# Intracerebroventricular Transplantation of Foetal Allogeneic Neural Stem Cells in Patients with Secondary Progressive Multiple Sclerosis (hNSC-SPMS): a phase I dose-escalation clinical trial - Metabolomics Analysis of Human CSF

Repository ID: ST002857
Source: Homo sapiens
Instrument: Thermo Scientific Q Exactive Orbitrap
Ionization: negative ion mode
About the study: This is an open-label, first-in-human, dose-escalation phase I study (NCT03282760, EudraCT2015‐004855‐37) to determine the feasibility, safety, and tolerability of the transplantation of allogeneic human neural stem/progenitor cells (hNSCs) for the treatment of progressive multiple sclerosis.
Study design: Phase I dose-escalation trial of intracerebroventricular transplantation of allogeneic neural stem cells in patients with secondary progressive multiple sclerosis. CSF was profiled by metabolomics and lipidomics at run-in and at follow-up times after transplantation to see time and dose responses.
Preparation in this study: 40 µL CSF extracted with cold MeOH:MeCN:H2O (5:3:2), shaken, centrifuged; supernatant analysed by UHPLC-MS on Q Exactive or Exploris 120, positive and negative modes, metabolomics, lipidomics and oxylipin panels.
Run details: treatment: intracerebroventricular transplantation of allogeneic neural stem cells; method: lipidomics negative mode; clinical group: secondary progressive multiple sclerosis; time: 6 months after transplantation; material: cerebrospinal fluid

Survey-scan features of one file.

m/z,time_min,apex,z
389.059,3.04,9.8e4,-
589.070,3.04,9.7e4,1
415.093,3.04,9.7e4,-
1148.277,3.04,9.6e4,1
527.074,3.04,9.0e4,-
274.972,3.04,8.2e4,-
232.924,3.04,8.1e4,-
479.072,3.04,7.9e4,-
725.126,3.04,7.3e4,-
305.964,3.04,6.6e4,-
343.053,3.04,6.0e4,-
824.114,3.04,5.8e4,-
520.833,3.04,5.7e4,-
681.150,3.04,5.4e4,1
860.091,3.04,4.6e4,-
306.961,3.04,4.5e4,-
222.684,3.04,4.2e4,-
207.087,3.04,4.1e4,-
1207.253,3.04,4.0e4,1
505.106,3.04,3.9e4,-
694.125,3.04,3.7e4,-
563.130,3.04,3.7e4,-
895.405,3.04,3.6e4,-
239.445,3.04,3.4e4,-
228.966,3.04,3.4e4,-
210.070,3.04,3.1e4,-
148.820,3.04,2.5e4,-
250.156,3.04,2.2e4,-
539.093,3.04,9.4e4,1
165.261,3.04,7.9e4,-
657.142,3.04,7.3e4,-
389.095,3.04,6.2e4,-
1147.276,3.04,5.7e4,-
210.066,3.04,5.1e4,-
731.120,3.04,4.9e4,-
414.997,3.04,4.9e4,-
149.198,3.04,4.6e4,-
317.019,3.04,3.8e4,-
164.820,3.04,3.8e4,-
438.823,3.04,2.6e4,-
703.144,3.05,5.7e4,-
397.332,3.05,5.5e4,-
164.818,3.05,5.0e4,-
433.012,3.05,4.4e4,-
221.129,3.05,3.8e4,-
807.103,3.05,3.7e4,-
713.055,3.05,3.6e4,-
1268.225,3.05,3.6e4,-
215.009,3.05,3.2e4,-
139.087,3.05,3.0e4,-
247.044,3.05,2.8e4,-
507.086,3.05,2.5e4,-
756.135,3.06,6.8e4,1
659.137,3.06,5.4e4,-
492.996,3.06,5.1e4,-
168.036,3.06,5.0e4,-
693.124,3.06,4.1e4,-
655.160,3.06,3.4e4,-
512.062,3.06,3.3e4,-
526.253,3.06,2.6e4,-
831.084,3.07,6.9e4,1
753.104,3.07,6.4e4,-
717.106,3.07,5.7e4,-
1133.225,3.07,2.9e4,-
823.116,3.08,1.1e5,-
1344.206,3.08,5.8e4,1
299.051,3.08,4.4e4,-
738.092,3.08,3.2e4,-
226.145,3.09,3.4e4,-
432.124,3.09,2.3e4,-
283.167,3.10,9.7e4,-
239.140,3.10,1.9e4,-
161.071,3.10,1.7e4,-
449.062,3.11,4.0e4,-
192.114,3.11,2.3e4,-
449.098,3.11,2.3e4,-
705.097,3.11,1.7e4,-
729.142,3.12,1.1e5,1
715.127,3.12,2.4e4,1
177.103,3.12,1.7e4,-
161.045,3.12,1.7e4,-
500.091,3.13,2.9e4,-
176.082,3.13,2.7e4,-
749.146,3.14,6.3e4,-
750.146,3.14,4.9e4,1
688.115,3.14,3.4e4,-
685.149,3.14,3.2e4,-
460.079,3.14,2.7e4,-
646.132,3.14,2.2e4,-
687.149,3.14,2.0e4,-
239.444,3.14,1.7e4,-
206.093,3.14,1.3e4,-
721.127,3.14,9.5e4,1
387.061,3.14,3.7e4,-
327.094,3.14,2.8e4,-
732.117,3.14,2.2e4,-
234.125,3.14,1.7e4,-
242.061,3.14,1.6e4,-
191.082,3.14,1.5e4,-
833.192,3.15,2.8e4,-
670.176,3.15,2.0e4,-
656.159,3.15,1.7e4,-
525.134,3.15,1.5e4,-
202.098,3.15,1.4e4,-
748.139,3.16,1.1e5,-
625.149,3.16,8.1e4,-
626.150,3.16,5.3e4,1
661.126,3.16,3.2e4,1
688.146,3.16,3.1e4,1
953.123,3.16,2.7e4,-
248.141,3.16,2.7e4,-
305.023,3.16,2.5e4,-
955.123,3.16,2.3e4,-
524.113,3.16,2.0e4,-
817.213,3.16,1.8e4,-
641.015,3.16,1.8e4,-
375.294,3.16,1.6e4,-
237.124,3.16,1.5e4,-
205.098,3.16,1.5e4,-
183.077,3.16,1.4e4,-
175.087,3.16,1.4e4,-
858.095,3.16,5.1e4,-
861.090,3.16,3.1e4,-
915.600,3.16,2.9e4,1
223.120,3.16,1.9e4,-
270.147,3.16,1.6e4,-
164.071,3.16,1.4e4,-
887.112,3.16,1.2e4,-
579.070,3.17,1.0e5,-
337.312,3.17,7.8e4,1
581.069,3.17,3.0e4,-
188.082,3.17,1.6e4,-
125.071,3.17,1.5e4,-
147.055,3.17,1.3e4,-
761.150,3.18,5.8e4,1
669.176,3.18,3.0e4,-
130.040,3.18,2.4e4,-
921.134,3.18,2.2e4,1
824.147,3.19,9.4e4,1
204.114,3.19,2.0e4,-
425.364,3.19,3.1e4,-
432.124,3.19,1.7e4,-
284.170,3.19,1.4e4,-
243.953,3.19,1.2e4,-
818.592,3.20,2.4e4,-
789.146,3.21,5.3e4,1
655.090,3.21,4.6e4,-
653.144,3.21,2.2e4,-
259.122,3.21,1.6e4,-
521.101,3.21,5.2e4,-
669.143,3.21,2.0e4,-
647.130,3.21,1.2e4,-
211.134,3.21,1.2e4,-
460.079,3.22,2.3e4,-
239.445,3.22,1.8e4,-
175.087,3.22,1.6e4,-
257.240,3.22,1.3e4,-
325.311,3.23,2.5e4,-
857.094,3.24,6.3e4,-
265.156,3.24,1.6e4,-
878.216,3.24,1.3e4,-
779.117,3.25,1.1e5,1
894.206,3.25,3.5e4,1
827.174,3.25,2.9e4,1
867.188,3.25,2.5e4,-
868.188,3.25,2.2e4,1
392.966,3.25,1.6e4,-
196.098,3.25,1.2e4,-
862.092,3.25,1.2e4,-
956.155,3.25,5.9e4,1
929.133,3.25,3.3e4,1
656.088,3.25,1.8e4,-
208.109,3.25,1.8e4,-
875.146,3.25,1.8e4,-
267.172,3.25,1.6e4,-
715.053,3.25,1.4e4,-
272.151,3.25,1.2e4,-
223.109,3.25,1.2e4,-
316.979,3.25,1.2e4,-
977.189,3.25,1.1e4,-
439.379,3.26,1.9e4,-
784.113,3.26,1.5e4,-
242.140,3.26,1.3e4,-
141.052,3.26,1.1e4,-
251.140,3.27,1.2e4,-
211.919,3.27,1.2e4,-
876.146,3.27,1.4e4,1
162.066,3.27,1.2e4,-
270.216,3.27,1.1e4,-
146.965,3.28,8.6e4,-
224.129,3.28,2.0e4,-
241.156,3.28,1.9e4,-
284.991,3.28,1.8e4,-
381.010,3.28,1.5e4,-
267.135,3.28,1.2e4,-
255.172,3.28,1.1e4,-
250.156,3.29,2.0e4,-
210.125,3.29,1.8e4,-
198.124,3.29,1.4e4,-
202.144,3.29,1.0e4,-
